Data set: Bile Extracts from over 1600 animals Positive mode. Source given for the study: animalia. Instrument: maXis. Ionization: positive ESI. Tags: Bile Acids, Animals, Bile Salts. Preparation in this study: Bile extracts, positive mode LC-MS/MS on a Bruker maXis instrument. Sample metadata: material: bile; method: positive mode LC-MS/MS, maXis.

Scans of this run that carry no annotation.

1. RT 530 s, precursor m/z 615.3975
strong (>30%): 615.399 233.078
medium (5-30%): 333.165 613.451 613.398 234.070
weak (<5%): 331.139 233.030 335.215 429.326 383.326 283.261 215.128 243.946 211.092 122.063

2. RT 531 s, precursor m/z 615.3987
strong (>30%): 615.404 233.074 613.439
medium (5-30%): 613.409 333.165 331.141 235.084 612.428 359.208 319.222 335.219 318.177 233.009 234.076 612.384 429.321 383.339 225.108 357.237 233.038 285.275 332.183 429.296 226.886 421.174 183.101 389.286 613.301

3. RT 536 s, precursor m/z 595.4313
strong (>30%): 211.095
medium (5-30%): 595.434 593.431 367.336 212.095
weak (<5%): 319.212 368.335 145.106 315.152

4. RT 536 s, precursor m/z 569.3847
strong (>30%): 569.384
medium (5-30%): 567.414 264.259 383.326 158.970 525.372 284.290 401.201 315.153
weak (<5%): 236.236 312.317 226.953 184.875 461.337 384.307 311.278 329.175 226.938 285.138 566.376 567.328 247.223 283.090 566.628 319.226

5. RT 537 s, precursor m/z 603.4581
strong (>30%): 317.171 603.450
medium (5-30%): 601.446 318.175 291.189 319.231 317.107 319.173 601.530
weak (<5%): 349.230 375.252 209.109

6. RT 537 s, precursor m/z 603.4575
strong (>30%): 317.171 603.456
medium (5-30%): 318.175 601.435 291.191 601.528 349.235
weak (<5%): 319.221 319.167 563.413

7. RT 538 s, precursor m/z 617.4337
strong (>30%): 617.436 615.414
medium (5-30%): 615.466 233.076 335.220 615.364 359.229 218.910 331.185 216.913 319.187 226.954 333.189 615.599 540.011 317.176 237.106 592.297 194.119 473.982 476.014 539.984 135.010 343.208 321.187 158.964 195.101 319.235

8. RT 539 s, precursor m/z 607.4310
strong (>30%): 607.430 200.948 605.447
medium (5-30%): 283.260 604.469 225.108 604.427 349.228 197.080 226.954 134.998 605.341 451.375 283.215 292.204 605.254 565.416 603.444 211.090
weak (<5%): 405.307 293.172 208.885 295.215 434.343 566.424 191.054 223.078 605.575

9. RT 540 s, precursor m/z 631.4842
strong (>30%): 629.467 631.484 226.951
medium (5-30%): 319.218 347.222 629.312 628.468 158.960 247.094 209.118 337.237 349.232 219.061 429.346 319.157 233.075 226.120 211.083 242.841 334.242 291.199 321.115 333.235 375.261 132.096 221.157 320.233 333.174

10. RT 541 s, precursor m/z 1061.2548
strong (>30%): 1061.254 1059.256
medium (5-30%): 1059.074 226.953 299.065
weak (<5%): 357.072 167.058 300.056 356.074 1059.722 301.074 301.050 362.931 239.097 545.412

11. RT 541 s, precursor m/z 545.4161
strong (>30%): 233.115
medium (5-30%): 545.418 234.122 216.924 233.066 235.127 543.411
weak (<5%): 135.005 184.889 543.445

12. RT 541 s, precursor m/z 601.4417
strong (>30%): 317.170
medium (5-30%): 318.176 315.160 601.433 599.437 200.949 291.196 319.187
weak (<5%): 158.962 226.951 316.146 412.365 301.144 318.116

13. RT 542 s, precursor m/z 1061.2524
strong (>30%): 1061.253 1059.260
medium (5-30%): 226.952 355.058 356.061 1059.021
weak (<5%): 167.055 301.056 225.049 421.226 239.099 361.029 1059.709 221.083 240.094 299.066

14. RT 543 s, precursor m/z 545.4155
strong (>30%): 233.112
medium (5-30%): 545.407 216.925 234.119 135.006 235.126
weak (<5%): 291.185 226.956 543.395 308.225 202.971 259.126

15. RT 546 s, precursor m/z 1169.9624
strong (>30%): 405.310
medium (5-30%): 406.313 423.321 424.327
weak (<5%): 407.315 446.339

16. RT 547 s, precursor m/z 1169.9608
strong (>30%): 405.310 406.313
medium (5-30%): 423.320 424.321 446.340
weak (<5%): 407.316 787.645

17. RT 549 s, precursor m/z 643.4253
strong (>30%): 643.432 233.078
medium (5-30%): 641.473 333.163 576.503 641.409 234.081 239.133 578.467 201.953 369.339
weak (<5%): 640.379 234.043 605.477 221.091 211.091 123.113 443.334 310.171 263.119 334.282 359.182 601.338 261.111 279.155 211.055 315.130 226.943

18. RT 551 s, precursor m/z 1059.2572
strong (>30%): 1059.258
medium (5-30%): 239.093 355.073 299.055 356.066 167.054 429.089 357.073 225.044 240.092 300.057 360.023
weak (<5%): 241.084 430.083 240.066 415.034 505.106 301.054 226.946 295.108 373.082 503.113 359.003 359.035 147.065 358.052 361.004 226.046

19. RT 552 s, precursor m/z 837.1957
strong (>30%): 837.193 226.952
medium (5-30%): 167.059 225.041 158.965 834.621 357.073 299.062 355.069 356.079 300.065 241.098 239.092 776.588 359.034 779.632 652.598 833.587 421.201 834.569 146.983 633.513 184.059 240.085 835.651 429.093 835.590 301.065

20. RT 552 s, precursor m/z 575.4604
strong (>30%): 575.462 319.222
medium (5-30%): 320.230 261.142 573.407 573.454 291.188
weak (<5%): 225.109 317.205 263.134 319.144 573.355 572.451 321.248 151.078 193.111 200.945 321.208 289.181 533.360 184.895 182.109 199.110

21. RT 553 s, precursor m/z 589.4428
strong (>30%): 589.443
medium (5-30%): 587.460 587.383 586.492
weak (<5%): 134.995 275.124 333.207 200.957 158.963 249.079 529.416 331.198 209.112 264.137 206.890 222.142 216.916 175.137 202.002 216.938

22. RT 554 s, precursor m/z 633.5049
strong (>30%): 631.489 633.501
medium (5-30%): 226.950 377.260 321.238 319.218
weak (<5%): 630.464

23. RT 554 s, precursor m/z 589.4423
strong (>30%): 589.448
medium (5-30%): 587.468
weak (<5%): 275.126 586.483 333.194 182.855 587.527 216.927 587.389 200.932 249.103 306.230 549.381 158.970 533.361 195.053 233.122 319.234 303.189 107.071

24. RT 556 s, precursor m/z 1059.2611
strong (>30%): 1059.259
medium (5-30%): 355.067 239.093 299.059 356.073 167.058 225.043 430.097 357.074 431.076 300.055 505.114 240.094 415.038 429.068 359.027
weak (<5%): 421.239 241.084 358.074 301.054 226.951 504.117 227.032 221.084 240.067 360.017 503.067 299.007

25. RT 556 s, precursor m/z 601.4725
strong (>30%): 315.156 601.472 599.427
medium (5-30%): 319.224 200.952 316.159 317.174 316.112 317.206 315.085 320.224 342.210 343.202 226.951 158.965 137.138 320.140 135.004 210.077
weak (<5%): 305.169 323.341 333.163 162.049 598.463 318.195 194.117 200.915 216.889

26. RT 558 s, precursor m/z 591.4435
strong (>30%): 457.355 591.438 589.447
medium (5-30%): 209.117 458.369 457.293 319.221 216.924 135.005 158.963 200.947 457.199 458.314 320.861
weak (<5%): 276.134 588.380 134.978 588.433 306.168 140.036 270.973 180.888 252.881 283.258 111.120 211.094 267.154 307.221

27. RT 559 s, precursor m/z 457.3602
strong (>30%): 457.359
weak (<5%): 135.005 120.972

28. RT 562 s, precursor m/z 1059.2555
strong (>30%): 1059.252
medium (5-30%): 355.067 239.091 299.058 167.055 356.065 226.951 240.096 429.091 360.034 300.061 301.059 357.062 241.093 415.046 359.031
weak (<5%): 373.082 430.084 226.043 431.089 281.051 216.925 419.989 225.044 296.101 355.030 218.922 505.116

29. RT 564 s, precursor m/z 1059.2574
strong (>30%): 1059.262
medium (5-30%): 239.095 299.062 355.066 226.953 240.096 357.065 356.065 359.030 300.063
weak (<5%): 167.054 429.095 216.925 301.063 505.097 416.029 221.080 225.047 360.024 431.078 295.091 430.082 358.072 301.021 241.090 286.991 560.500 415.040

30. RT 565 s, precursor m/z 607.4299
strong (>30%): 607.437 200.954
medium (5-30%): 569.371 605.472 225.112 283.264 604.614 604.474 570.399 201.949 239.087 457.252 405.305 605.606 547.378 413.327 345.114 323.340 184.898 264.860 221.084 218.920 604.431 264.267 353.265
weak (<5%): 271.095 374.141 236.237
